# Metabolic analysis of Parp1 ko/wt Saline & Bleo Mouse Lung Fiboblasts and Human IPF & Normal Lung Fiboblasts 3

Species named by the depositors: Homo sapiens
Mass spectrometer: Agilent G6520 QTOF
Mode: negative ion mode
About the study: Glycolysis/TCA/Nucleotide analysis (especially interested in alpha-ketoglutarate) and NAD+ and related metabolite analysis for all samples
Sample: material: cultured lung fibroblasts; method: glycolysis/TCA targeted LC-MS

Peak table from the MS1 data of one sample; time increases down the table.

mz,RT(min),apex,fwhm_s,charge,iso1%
417.073,28.21,7.9e2,48,-,-
262.061,28.21,7.4e2,47,-,-
263.052,28.23,1.2e3,4,-,-
271.086,28.23,7.7e2,22,-,-
994.022,28.23,5.3e2,29,-,-
177.042,28.24,8.5e2,8,-,-
487.285,28.24,8.0e2,28,-,-
197.807,28.24,5.2e2,28,-,-
351.223,28.24,5.2e2,42,-,-
309.172,28.26,6.8e2,64,-,-
325.181,28.28,8.4e2,11,-,-
257.818,28.28,6.8e2,20,-,-
195.905,28.28,6.4e2,35,-,-
357.934,28.28,5.1e2,10,-,-
68.996,28.29,5.4e2,31,-,-
249.159,28.31,6.2e2,15,-,-
339.026,28.31,5.4e2,5,-,-
150.934,28.31,5.4e2,11,-,-
242.220,28.33,7.5e2,17,-,-
1007.999,28.33,6.4e2,10,-,-
154.993,28.33,5.5e2,9,-,-
225.080,28.34,5.7e2,19,-,-
271.154,28.36,1.1e3,9,-,-
192.956,28.36,5.6e2,30,-,-
299.007,28.38,7.5e2,15,-,-
242.171,28.38,5.6e2,11,-,-
173.956,28.39,1.1e3,28,-,-
316.063,28.39,8.8e2,29,-,-
195.032,28.41,8.6e2,17,-,-
325.017,28.43,1.2e3,52,-,-
130.088,28.43,8.0e2,7,-,-
388.132,28.43,5.4e2,13,-,-
195.903,28.44,8.0e2,24,-,-
1080.001,28.44,6.1e2,10,-,-
191.022,28.44,5.1e2,18,-,-
1177.233,28.46,7.5e2,14,-,-
481.960,28.46,5.5e2,10,-,-
983.400,28.46,5.2e2,11,-,-
258.918,28.48,9.1e2,21,-,-
112.986,28.49,1.0e3,18,-,-
151.054,28.49,9.8e2,11,-,-
693.968,28.49,9.6e2,43,-,-
1008.007,28.49,9.4e2,34,-,-
357.930,28.49,7.5e2,21,-,-
347.008,28.49,6.7e2,18,-,-
715.980,28.49,6.6e2,6,-,-
969.002,28.49,6.5e2,54,-,-
1092.131,28.49,6.1e2,13,-,-
423.091,28.51,1.0e3,133,-,-
223.021,28.51,8.5e2,7,-,-
994.028,28.51,6.9e2,54,-,-
709.941,28.51,6.3e2,91,-,-
424.092,28.51,5.9e2,7,-,-
113.019,28.51,5.9e2,30,-,-
327.013,28.51,5.5e2,25,-,-
201.037,28.51,5.3e2,9,-,-
469.942,28.51,5.2e2,55,-,-
345.087,28.53,1.2e3,89,-,-
288.908,28.53,8.5e2,45,-,-
330.917,28.53,6.8e2,46,-,-
209.933,28.53,6.6e2,92,-,-
325.184,28.53,6.4e2,58,-,-
276.047,28.53,5.8e2,10,-,-
297.151,28.54,7.0e2,41,-,-
174.058,28.54,5.1e2,26,-,-
284.267,28.56,1.2e3,52,-,-
897.016,28.58,9.6e2,18,-,-
999.011,28.58,7.0e2,10,-,-
223.016,28.58,6.8e2,9,-,-
593.978,28.58,6.1e2,14,-,-
828.982,28.58,5.9e2,7,-,-
345.012,28.58,5.7e2,6,-,-
137.889,28.58,5.2e2,14,-,-
257.816,28.59,7.0e2,20,-,-
209.065,28.59,6.4e2,13,-,-
271.157,28.61,7.9e2,18,-,-
211.063,28.61,7.7e2,35,-,-
195.029,28.61,7.5e2,19,-,-
281.245,28.63,8.2e2,8,-,-
305.244,28.63,5.7e2,8,-,-
313.170,28.63,5.3e2,28,-,-
387.018,28.64,8.7e2,7,-,-
828.993,28.64,7.4e2,8,-,-
725.529,28.64,5.5e2,15,-,-
195.905,28.68,5.7e2,17,-,-
450.101,28.69,6.2e2,20,-,-
380.987,28.69,6.1e2,10,-,-
988.999,28.69,6.0e2,16,-,-
191.018,28.69,6.0e2,7,-,-
270.937,28.69,5.4e2,6,-,-
177.036,28.71,8.8e2,17,-,-
276.050,28.71,5.7e2,9,-,-
279.233,28.71,5.3e2,30,-,-
472.248,28.73,5.5e2,47,-,-
177.040,28.74,1.0e3,13,-,-
297.149,28.74,8.2e2,26,-,-
199.168,28.74,7.1e2,26,-,-
196.901,28.74,6.1e2,11,-,-
989.017,28.74,5.6e2,7,-,-
884.008,28.74,5.5e2,29,-,-
502.246,28.74,5.4e2,10,-,-
255.825,28.76,5.8e2,7,-,-
351.222,28.76,5.4e2,23,-,-
792.567,28.78,6.0e2,15,-,-
316.062,28.78,5.5e2,7,-,-
286.104,28.78,5.4e2,15,-,-
176.894,28.79,8.1e2,29,-,-
417.070,28.79,7.6e2,19,-,-
271.153,28.81,8.6e2,18,-,-
1007.995,28.81,8.3e2,6,-,-
388.128,28.81,6.8e2,8,-,-
292.889,28.81,5.4e2,30,-,-
470.252,28.83,7.1e2,43,-,-
176.986,28.83,6.8e2,13,-,-
257.236,28.84,6.1e2,13,-,-
1031.009,28.86,1.0e3,20,-,-
250.040,28.86,7.3e2,7,-,-
435.081,28.86,6.8e2,55,-,-
271.084,28.88,8.4e2,17,-,-
132.996,28.88,5.8e2,20,-,-
195.032,28.88,5.8e2,6,-,-
92.928,28.88,5.6e2,29,-,-
274.051,28.89,1.2e3,19,-,-
387.020,28.89,8.9e2,6,-,-
1046.014,28.89,7.8e2,17,-,-
968.999,28.89,6.0e2,23,-,-
357.929,28.89,5.6e2,6,-,-
156.943,28.89,5.1e2,16,-,-
195.035,28.91,7.0e2,9,-,-
999.012,28.91,6.9e2,26,-,-
137.891,28.91,6.5e2,32,-,-
257.821,28.91,5.6e2,15,-,-
715.971,28.93,6.2e2,24,-,-
796.017,28.93,6.1e2,10,-,-
225.081,28.93,5.7e2,9,-,-
209.065,28.96,6.7e2,9,-,-
388.131,28.96,6.0e2,9,-,-
312.905,28.98,5.5e2,57,-,-
223.020,28.99,8.7e2,36,-,-
1040.318,28.99,7.2e2,9,-,-
201.035,28.99,5.2e2,13,-,-
121.034,29.01,1.1e3,55,-,-
271.087,29.01,7.1e2,12,-,-
792.571,29.01,6.3e2,25,-,-
1005.008,29.01,5.3e2,21,-,-
187.095,29.03,7.0e2,12,-,-
725.531,29.03,6.3e2,9,-,-
250.038,29.04,6.9e2,21,-,-
191.021,29.04,6.4e2,16,-,-
487.290,29.04,6.2e2,14,-,-
305.247,29.04,6.0e2,19,-,-
277.043,29.04,6.0e2,8,-,-
130.087,29.04,5.6e2,28,-,-
997.297,29.04,5.3e2,9,-,-
183.005,29.06,7.2e2,29,-,-
603.955,29.06,6.9e2,36,-,-
130.090,29.06,6.1e2,10,-,-
380.985,29.06,6.1e2,20,-,-
255.824,29.06,5.9e2,15,-,-
174.953,29.08,9.6e2,15,-,-
151.052,29.09,7.4e2,26,-,-
347.009,29.09,6.9e2,34,-,-
150.935,29.09,6.3e2,11,-,-
305.018,29.11,1.3e3,34,-,-
941.001,29.11,1.0e3,22,-,-
195.034,29.11,8.7e2,8,-,-
357.931,29.11,8.3e2,11,-,-
796.021,29.11,7.6e2,40,-,-
152.931,29.11,5.8e2,10,-,-
1080.009,29.11,5.7e2,12,-,-
593.979,29.11,5.3e2,26,-,-
1010.024,29.11,5.3e2,14,-,-
183.002,29.11,5.3e2,8,-,-
271.157,29.14,9.3e2,13,-,-
884.004,29.14,8.5e2,24,-,-
234.921,29.14,6.8e2,20,-,-
279.233,29.14,5.2e2,14,-,-
417.074,29.18,8.5e2,59,-,-
174.991,29.18,8.1e2,20,-,-
258.919,29.18,7.8e2,51,-,-
435.083,29.19,8.0e2,30,-,-
417.067,29.19,6.7e2,7,-,-
339.030,29.21,8.9e2,26,-,-
177.040,29.21,7.5e2,20,-,-
299.003,29.21,6.9e2,8,-,-
387.013,29.23,6.1e2,8,-,-
262.062,29.24,7.4e2,77,-,-
176.988,29.26,5.8e2,15,-,-
325.017,29.28,9.8e2,18,-,-
199.171,29.28,8.1e2,7,-,-
286.101,29.28,6.1e2,41,-,-
271.083,29.29,6.7e2,16,-,-
176.894,29.31,7.2e2,41,-,-
269.246,29.31,7.2e2,8,-,-
121.031,29.33,1.1e3,37,-,-
257.817,29.33,5.7e2,9,-,-
487.295,29.33,5.1e2,15,-,-
154.999,29.33,5.1e2,15,-,-
152.933,29.34,9.7e2,5,-,-
195.905,29.34,6.2e2,25,-,-
469.945,29.34,5.8e2,10,-,-
191.019,29.34,5.4e2,27,-,-
444.966,29.34,5.2e2,11,-,-
271.222,29.34,5.2e2,12,-,-
1046.007,29.36,9.9e2,58,-,-
195.029,29.36,9.5e2,23,-,-
305.243,29.36,7.9e2,8,-,-
113.020,29.36,7.6e2,6,-,-
242.218,29.36,6.4e2,23,-,-
828.986,29.36,6.1e2,4,-,-
1177.232,29.36,5.7e2,24,-,-
298.999,29.38,7.5e2,17,-,-
357.928,29.38,5.7e2,17,-,-
270.940,29.39,5.6e2,41,-,-
196.904,29.41,5.2e2,18,-,-
269.240,29.43,6.7e2,4,-,-
351.221,29.43,5.7e2,15,-,-
345.088,29.46,1.1e3,48,-,-
968.994,29.46,5.3e2,17,-,-
171.101,29.48,1.1e3,60,-,-
137.892,29.48,5.5e2,27,-,-
1080.007,29.48,5.3e2,20,-,-
235.181,29.51,1.3e3,33,-,-
176.987,29.51,7.7e2,5,-,-
347.012,29.51,6.2e2,11,-,-
250.039,29.53,7.5e2,7,-,-
608.100,29.53,6.6e2,31,-,-
327.015,29.53,6.4e2,29,-,-
257.820,29.53,5.9e2,14,-,-
112.984,29.54,7.5e2,19,-,-
388.128,29.54,6.1e2,11,-,-
271.228,29.54,5.3e2,10,-,-
269.246,29.56,6.7e2,11,-,-
312.173,29.58,8.9e2,15,-,-
177.039,29.58,8.6e2,18,-,-
199.168,29.58,8.1e2,44,-,-
115.038,29.58,5.6e2,17,-,-
174.988,29.59,1.0e3,25,-,-
183.009,29.59,6.3e2,4,-,-
985.004,29.59,5.8e2,11,-,-
195.811,29.59,5.4e2,10,-,-
286.912,29.61,1.2e3,40,-,-
994.031,29.61,5.7e2,17,-,-
325.016,29.63,9.9e2,24,-,-
152.929,29.63,5.1e2,10,-,-
757.976,29.64,6.6e2,24,-,-
225.080,29.64,6.2e2,15,-,-
187.097,29.64,5.2e2,53,-,-
191.017,29.64,5.1e2,14,-,-
211.068,29.66,5.6e2,15,-,-
347.083,29.66,5.4e2,13,-,-
271.084,29.68,9.8e2,13,-,-
608.107,29.68,5.6e2,7,-,-
424.098,29.68,5.2e2,9,-,-
258.917,29.69,6.8e2,9,-,-
305.249,29.69,5.2e2,7,-,-
197.804,29.69,5.2e2,13,-,-
297.155,29.71,7.4e2,18,-,-
380.991,29.71,5.7e2,9,-,-
211.064,29.73,7.7e2,36,-,-
130.086,29.73,6.4e2,49,-,-
158.080,29.73,5.9e2,29,-,-
1007.993,29.74,1.1e3,16,-,-
150.932,29.74,6.6e2,12,-,-
709.939,29.74,6.6e2,34,-,-
994.028,29.74,5.8e2,27,-,-
242.175,29.74,5.7e2,12,-,-
255.822,29.74,5.5e2,13,-,-
329.091,29.74,5.4e2,20,-,-
593.976,29.74,5.3e2,31,-,-
351.217,29.74,5.3e2,18,-,-
340.996,29.74,5.1e2,10,-,-
265.146,29.76,9.3e2,77,-,-
223.019,29.76,8.1e2,40,-,-
968.998,29.76,6.1e2,30,-,-
429.009,29.76,5.4e2,12,-,-
258.920,29.78,7.7e2,29,-,-
250.041,29.78,5.9e2,9,-,-
339.031,29.83,8.3e2,12,-,-
269.247,29.83,6.9e2,8,-,-
176.988,29.84,8.3e2,46,-,-
195.903,29.84,6.7e2,15,-,-
174.991,29.84,6.6e2,13,-,-
330.918,29.84,5.3e2,37,-,-
303.229,29.84,5.2e2,14,-,-
316.058,29.86,6.1e2,9,-,-
325.181,29.86,5.5e2,19,-,-
1080.016,29.86,5.5e2,21,-,-
136.932,29.88,1.0e3,22,-,-
242.214,29.88,7.1e2,6,-,-
113.020,29.88,6.2e2,36,-,-
305.244,29.89,5.8e2,15,-,-
1006.987,29.89,5.7e2,12,-,-
269.240,29.91,7.5e2,7,-,-
347.091,29.93,5.3e2,12,-,-
177.036,29.94,7.8e2,9,-,-
195.034,29.94,6.6e2,8,-,-
195.907,29.94,6.0e2,6,-,-
142.019,29.94,5.9e2,48,-,-
325.186,29.94,5.3e2,8,-,-
469.940,29.94,5.2e2,8,-,-
357.930,29.96,9.6e2,20,-,-
271.156,29.96,8.4e2,12,-,-
417.070,29.96,7.6e2,29,-,-
309.173,29.96,7.1e2,26,-,-
286.101,29.96,5.7e2,43,-,-
151.054,29.98,9.8e2,42,-,-
297.150,29.98,7.8e2,37,-,-
269.246,29.98,7.7e2,9,-,-
223.021,29.98,6.3e2,18,-,-
299.004,29.99,1.1e3,16,-,-
250.037,29.99,8.0e2,39,-,-
487.296,29.99,5.5e2,19,-,-
225.078,30.01,7.0e2,22,-,-
828.991,30.01,5.6e2,20,-,-
316.062,30.03,7.0e2,77,-,-
199.168,30.04,6.6e2,15,-,-
339.027,30.04,6.0e2,7,-,-
286.910,30.06,1.1e3,44,-,-
288.910,30.06,6.5e2,15,-,-
199.172,30.06,5.6e2,10,-,-
897.018,30.08,9.2e2,64,-,-
435.083,30.08,8.2e2,76,-,-
176.894,30.08,7.4e2,67,-,-
593.975,30.08,7.0e2,26,-,-
608.099,30.08,6.1e2,32,-,-
325.019,30.09,9.9e2,24,-,-
325.181,30.09,6.2e2,15,-,-
250.976,30.09,5.6e2,20,-,-
177.038,30.13,9.0e2,18,-,-
388.129,30.13,6.3e2,23,-,-
158.083,30.13,5.9e2,15,-,-
279.161,30.13,5.6e2,9,-,-
152.934,30.14,7.9e2,10,-,-
130.087,30.16,5.1e2,20,-,-
195.031,30.18,9.2e2,25,-,-
171.101,30.18,8.4e2,16,-,-
185.152,30.18,5.5e2,6,-,-
387.021,30.18,5.1e2,17,-,-
312.172,30.19,9.3e2,17,-,-
235.180,30.21,1.2e3,105,-,-
150.935,30.23,8.0e2,30,-,-
437.108,30.23,5.2e2,32,-,-
271.157,30.24,7.6e2,17,-,-
209.933,30.24,7.2e2,35,-,-
251.033,30.24,5.2e2,5,-,-
715.971,30.26,9.8e2,50,-,-
603.958,30.26,7.0e2,55,-,-
347.012,30.26,6.4e2,19,-,-
982.305,30.26,6.0e2,7,-,-
242.216,30.26,5.8e2,10,-,-
197.806,30.26,5.4e2,18,-,-
387.013,30.26,5.1e2,8,-,-
258.920,30.28,8.2e2,34,-,-
288.909,30.28,5.9e2,7,-,-
884.013,30.29,6.0e2,8,-,-
209.067,30.31,7.9e2,140,-,-
211.063,30.31,6.6e2,23,-,-
262.060,30.33,7.9e2,23,-,-
792.569,30.33,5.3e2,41,-,-
325.187,30.34,7.6e2,5,-,-
269.245,30.34,6.5e2,9,-,-
339.034,30.34,6.3e2,11,-,-
1177.227,30.34,5.7e2,8,-,-
345.012,30.34,5.5e2,20,-,-
330.914,30.36,5.2e2,11,-,-
297.152,30.38,6.6e2,14,-,-
994.030,30.38,6.3e2,16,-,-
329.093,30.38,5.6e2,21,-,-
276.048,30.39,8.5e2,16,-,-
225.080,30.41,8.8e2,15,-,-
250.981,30.41,6.7e2,19,-,-
250.039,30.43,8.1e2,25,-,-
608.608,30.43,5.5e2,7,-,-
1005.014,30.43,5.3e2,35,-,-
271.155,30.44,8.9e2,11,-,-
286.099,30.44,5.5e2,7,-,-
195.810,30.44,5.2e2,6,-,-
450.100,30.46,5.2e2,36,-,-
325.183,30.48,5.4e2,9,-,-
136.932,30.51,1.1e3,9,-,-
174.990,30.51,1.0e3,38,-,-
347.087,30.51,5.4e2,9,-,-
195.905,30.53,1.1e3,11,-,-
299.002,30.54,1.1e3,41,-,-
195.036,30.54,7.0e2,12,-,-
288.908,30.54,6.4e2,12,-,-
277.049,30.54,5.6e2,26,-,-
978.976,30.56,8.8e2,85,-,-
173.956,30.56,8.4e2,16,-,-
984.992,30.58,6.2e2,7,-,-
882.025,30.58,5.9e2,27,-,-
345.086,30.59,1.1e3,10,-,-
262.065,30.59,6.1e2,10,-,-
121.035,30.61,1.1e3,6,-,-
112.985,30.61,7.7e2,76,-,-
305.018,30.63,9.7e2,66,-,-
150.934,30.63,8.2e2,26,-,-
347.009,30.63,7.0e2,65,-,-
593.979,30.63,6.3e2,22,-,-
